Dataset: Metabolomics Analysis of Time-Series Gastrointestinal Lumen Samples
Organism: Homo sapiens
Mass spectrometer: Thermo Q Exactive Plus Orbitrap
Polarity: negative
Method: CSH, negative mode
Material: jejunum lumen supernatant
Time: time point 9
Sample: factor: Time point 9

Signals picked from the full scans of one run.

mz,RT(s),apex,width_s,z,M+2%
429.2836,72,8.3e4,5,-,-
297.2421,73,5.7e5,5,-,-
212.1344,73,4.0e5,3,-,-
391.2237,73,1.2e5,5,-,-
213.0184,73,1.1e5,2,-,-
312.8968,73,1.1e5,3,-,-
412.8942,73,8.7e4,4,-,-
434.9304,73,7.9e4,4,-,-
135.0341,73,2.0e5,16,-,-
336.9628,73,1.3e5,2,-,-
124.9666,74,2.5e5,19,-,-
285.1848,74,2.4e5,4,-,-
473.2807,75,2.9e5,6,1,-
137.0257,75,2.8e5,3,-,-
233.9227,75,2.5e5,18,-,-
771.3239,75,1.7e5,5,-,-
242.9843,75,9.2e4,6,-,-
174.9604,75,8.4e4,9,-,-
437.3478,75,2.9e5,3,1,-
321.2092,75,1.7e5,3,-,-
316.9221,75,9.0e4,6,-,-
210.9302,76,6.7e5,51,-,-
497.2866,76,3.7e5,4,1,-
155.9453,76,3.4e5,73,-,-
604.3602,76,3.3e5,3,1,-
628.2821,76,1.1e5,2,-,-
299.2003,76,9.6e4,4,-,-
251.2005,76,4.6e5,3,1,-
220.0188,76,1.2e5,7,-,-
139.0053,76,3.3e5,4,-,-
292.8901,76,3.0e5,52,-,-
546.2795,76,2.5e5,4,-,-
135.0342,76,2.3e5,13,-,-
290.9028,76,1.0e5,4,-,-
137.0257,77,3.0e5,2,-,-
211.0658,77,9.0e4,3,-,-
142.0393,77,8.5e4,5,-,-
540.3287,78,2.0e5,3,-,-
173.9559,78,5.0e5,50,-,-
471.3459,78,2.4e5,5,1,-
363.2529,78,8.7e4,2,-,-
636.3470,78,8.6e4,2,-,-
279.2317,79,1.3e5,4,-,-
434.8598,79,1.1e5,2,-,-
297.9963,79,8.6e4,3,-,-
236.9701,80,1.3e5,3,-,-
136.9350,81,1.0e5,3,-,-
212.9261,82,2.7e5,5,-,-
211.2258,82,2.3e5,3,-,-
604.3599,82,5.2e5,4,1,-
381.2030,82,5.8e5,3,-,-
383.2188,82,2.4e5,3,-,-
319.2262,82,2.2e5,4,-,-
771.3241,82,1.7e5,2,1,-
370.8669,82,1.1e5,6,-,-
357.1587,82,1.1e5,2,-,-
139.0053,83,3.7e5,3,-,-
473.1649,83,4.6e5,3,1,-
220.0185,83,1.4e5,3,-,-
205.1582,84,5.0e5,5,1,-
475.1802,84,2.5e5,3,-,-
313.2160,84,2.2e5,3,-,-
631.4735,84,2.1e5,2,-,-
391.2242,84,1.9e5,3,-,-
399.1991,84,1.9e5,2,-,-
551.2971,84,1.3e5,2,-,-
348.2295,84,1.2e5,3,-,-
636.3472,84,6.1e5,4,1,-
184.0419,84,4.0e5,61,-,-
530.2997,84,3.8e5,5,1,40
212.0548,84,2.8e5,10,-,-
622.3311,84,2.6e5,4,-,-
556.3238,84,2.4e5,4,-,-
332.2691,84,1.6e5,4,-,-
484.2503,84,1.4e5,2,-,-
397.2036,84,1.4e5,2,-,-
138.8369,84,7.5e4,3,-,-
135.0342,85,2.7e5,4,-,-
166.0313,85,2.2e5,6,-,-
140.9996,85,7.6e5,60,-,-
537.3288,85,4.3e5,3,1,-
138.5858,85,3.3e5,4,-,-
256.2350,85,2.3e5,8,-,-
138.5892,85,1.6e5,4,-,-
201.0239,85,1.2e5,4,-,-
554.1062,85,1.2e5,2,-,-
212.0379,85,7.3e4,4,-,-
293.1745,85,4.5e5,6,-,-
1049.6747,85,3.1e5,3,1,-
377.2711,85,3.0e5,33,-,-
425.2194,85,1.7e5,3,-,-
311.2002,85,1.1e5,3,-,-
158.1250,85,1.0e5,3,-,-
215.0667,85,8.6e4,5,-,-
304.2118,86,1.5e5,4,-,-
212.1057,86,7.7e4,4,-,-
218.0050,86,1.9e5,3,-,-
283.2628,86,1.7e5,3,-,-
226.0895,86,1.2e5,4,-,-
331.2658,87,7.5e5,15,-,-
